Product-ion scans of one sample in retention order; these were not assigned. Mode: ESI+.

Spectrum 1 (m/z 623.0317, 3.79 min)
623.0312 100
540.0053 92
477.9896 35
558.0153 31
475.9933 20
393.9709 20
455.9866 16
415.9725 15
413.9771 11
331.9526 10

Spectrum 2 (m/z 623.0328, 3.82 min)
623.0325 100
540.0062 85
477.9886 32
558.0157 26
475.9930 18
393.9712 18
455.9871 16
413.9757 11
415.9720 10
541.0108 9

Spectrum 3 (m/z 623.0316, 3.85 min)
623.0319 100
540.0056 87
477.9894 34
558.0159 31
393.9710 18
475.9921 17
455.9865 15
415.9715 11
413.9763 10
541.0068 10

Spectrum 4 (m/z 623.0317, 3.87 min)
623.0314 100
540.0051 86
477.9880 31
558.0157 27
393.9704 17
475.9943 17
455.9868 11
415.9719 11
413.9758 11
331.9530 10

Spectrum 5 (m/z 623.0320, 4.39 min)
623.0321 100
540.0060 94
477.9891 32
558.0158 29
393.9710 21
475.9940 20
455.9873 16
413.9773 13
415.9721 12
331.9532 11

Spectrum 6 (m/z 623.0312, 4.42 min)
623.0322 100
540.0052 89
477.9885 35
558.0168 31
475.9937 19
455.9874 16
393.9702 15
415.9720 14
413.9770 12
331.9557 10

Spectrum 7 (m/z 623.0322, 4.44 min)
623.0322 100
540.0059 93
477.9893 34
558.0170 28
475.9930 21
393.9694 19
455.9879 18
413.9766 16
415.9728 11
331.9544 9

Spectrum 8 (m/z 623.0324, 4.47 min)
623.0313 100
540.0058 87
477.9891 33
558.0169 29
393.9702 19
475.9928 19
455.9880 17
413.9774 14
331.9529 12
415.9712 11

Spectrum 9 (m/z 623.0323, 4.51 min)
623.0320 100
540.0069 81
477.9908 29
558.0160 29
393.9699 17
475.9931 17
455.9865 15
415.9721 11
413.9755 9
331.9544 8

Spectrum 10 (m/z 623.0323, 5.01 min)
623.0314 100
540.0069 80
477.9878 31
558.0173 29
475.9936 20
393.9714 19
455.9875 17
413.9767 13
541.0089 12
351.9593 11

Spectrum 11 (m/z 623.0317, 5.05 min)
623.0325 100
540.0057 98
477.9887 33
558.0161 31
475.9930 19
393.9714 18
455.9865 17
415.9734 12
541.0079 12
413.9770 11

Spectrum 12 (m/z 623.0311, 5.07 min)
623.0322 100
540.0058 88
477.9902 32
558.0161 29
475.9944 20
393.9691 17
455.9868 14
541.0092 11
413.9743 11
415.9710 11

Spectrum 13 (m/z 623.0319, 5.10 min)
623.0316 100
540.0054 89
477.9882 40
558.0168 28
475.9919 22
455.9873 19
393.9698 18
413.9774 12
331.9535 11
415.9726 11

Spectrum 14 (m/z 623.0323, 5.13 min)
623.0320 100
540.0047 81
477.9894 30
558.0177 27
393.9717 17
475.9943 16
455.9853 15
415.9750 11
541.0118 9
413.9778 9

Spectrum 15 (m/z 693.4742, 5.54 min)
693.4756 100
521.4576 12
549.4766 6
522.4476 3
550.4854 3

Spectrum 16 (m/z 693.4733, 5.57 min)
693.4793 100
521.4597 14
550.5000 5

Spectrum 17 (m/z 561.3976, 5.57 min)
561.3980 100
559.1499 13

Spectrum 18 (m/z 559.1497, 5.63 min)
559.1518 100

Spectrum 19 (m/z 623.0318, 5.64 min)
623.0318 100
540.0059 77
477.9889 28
558.0178 27
475.9917 16
455.9873 16
393.9715 14
413.9763 11
541.0067 10
415.9717 9

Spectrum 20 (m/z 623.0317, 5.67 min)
623.0319 100
540.0051 87
477.9891 32
558.0173 29
475.9945 18
393.9697 18
455.9867 15
413.9778 11
415.9730 11
331.9544 10

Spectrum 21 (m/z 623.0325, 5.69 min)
623.0316 100
540.0063 79
477.9890 29
558.0162 28
475.9936 20
393.9716 17
455.9874 15
541.0106 11
413.9766 11
331.9535 9

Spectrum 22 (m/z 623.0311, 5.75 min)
623.0317 100
540.0056 88
477.9894 33
558.0157 28
393.9712 21
475.9951 18
455.9877 15
415.9725 15
541.0104 10
331.9546 10

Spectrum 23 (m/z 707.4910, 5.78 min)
707.4916 100
563.5043 14
564.5092 8
294.2802 2
109.1021 2
133.0869 2
239.2345 2
565.5035 2

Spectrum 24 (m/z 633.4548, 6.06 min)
633.4537 100
367.2879 3

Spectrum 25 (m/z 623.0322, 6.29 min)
623.0318 100
540.0051 87
477.9891 36
558.0173 32
475.9930 21
455.9873 20
393.9728 19
413.9773 11
331.9536 11
415.9740 11

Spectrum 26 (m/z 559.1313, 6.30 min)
559.1321 100
301.0595 16
357.0684 15
223.0649 10
299.0596 8
225.0468 7
287.0085 7
227.0423 7
302.0637 6
356.0665 6

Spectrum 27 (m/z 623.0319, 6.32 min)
623.0316 100
540.0053 93
477.9890 32
558.0167 32
393.9713 22
475.9937 19
455.9885 18
413.9774 14
415.9710 12
541.0076 11

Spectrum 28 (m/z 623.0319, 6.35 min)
623.0314 100
540.0054 93
477.9886 36
558.0163 28
475.9922 24
393.9695 21
455.9880 15
413.9767 13
331.9540 12
541.0067 10

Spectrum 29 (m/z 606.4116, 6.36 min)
604.3828 100
465.3953 29
466.3994 9
548.3199 5
109.1040 5

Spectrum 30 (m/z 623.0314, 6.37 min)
623.0323 100
540.0064 85
558.0165 32
477.9899 31
475.9925 18
455.9878 16
393.9707 16
413.9773 12
415.9731 11
331.9530 9

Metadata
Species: Escherichia coli
Mass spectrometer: impact HD
Strain: BL21
Genotype: carries pCap05 vector with Akkermansia BGC
Extract: methanol-water (4:1)
Project: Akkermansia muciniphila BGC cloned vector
